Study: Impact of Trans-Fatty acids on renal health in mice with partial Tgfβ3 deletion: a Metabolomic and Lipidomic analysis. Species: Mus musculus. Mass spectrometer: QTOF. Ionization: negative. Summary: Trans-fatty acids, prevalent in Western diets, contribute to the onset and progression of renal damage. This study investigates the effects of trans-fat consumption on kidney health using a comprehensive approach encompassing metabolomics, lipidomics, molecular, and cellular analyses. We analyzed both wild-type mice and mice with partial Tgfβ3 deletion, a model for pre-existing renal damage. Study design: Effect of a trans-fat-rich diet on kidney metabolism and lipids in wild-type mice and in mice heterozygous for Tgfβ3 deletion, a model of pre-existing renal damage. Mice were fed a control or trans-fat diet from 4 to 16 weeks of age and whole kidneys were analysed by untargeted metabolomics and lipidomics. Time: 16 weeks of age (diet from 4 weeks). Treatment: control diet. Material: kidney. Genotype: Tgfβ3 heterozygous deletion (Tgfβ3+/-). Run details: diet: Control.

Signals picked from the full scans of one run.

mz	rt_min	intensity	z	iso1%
656.378	2.61	1.8e4	1	37
624.352	2.61	7.1e3	1	34
452.279	2.63	1.1e5	1	23
255.233	2.63	9.0e3	-	-
582.341	2.63	7.4e3	1	37
520.266	2.63	4.8e3	1	33
736.138	2.65	8.3e3	1	52
670.394	2.66	8.7e3	1	37
638.367	2.66	6.0e3	1	39
480.310	2.71	4.0e4	1	24
592.303	2.71	7.2e3	1	26
540.333	2.73	2.7e5	1	24
478.294	2.73	1.3e4	1	24
608.319	2.73	1.0e4	1	31
255.011	2.73	5.0e3	-	-
180.988	2.80	4.7e3	-	-
460.284	2.83	6.7e3	1	27
321.211	2.83	6.7e3	1	23
497.272	2.83	4.6e3	-	-
496.269	2.88	1.9e4	-	-
594.341	2.88	5.5e3	1	36
608.356	2.95	9.1e3	1	34
478.295	2.96	1.0e5	1	24
546.281	2.96	4.8e3	1	26
281.249	2.98	5.9e3	1	22
391.226	3.00	4.7e3	1	22
666.395	3.01	4.4e3	1	36
685.402	3.05	5.9e3	1	47
566.347	3.11	2.7e4	1	30
423.252	3.16	7.9e3	1	22
436.284	3.21	2.8e4	1	25
642.399	3.25	1.2e4	1	36
485.283	3.31	2.4e4	1	34
729.383	3.35	8.5e3	1	40
599.321	3.41	4.3e4	1	30
474.192	3.45	5.4e3	1	27
526.352	3.48	1.2e4	1	28
480.310	3.50	2.1e4	1	29
136.984	3.53	9.8e3	-	-
462.300	3.56	2.1e4	1	26
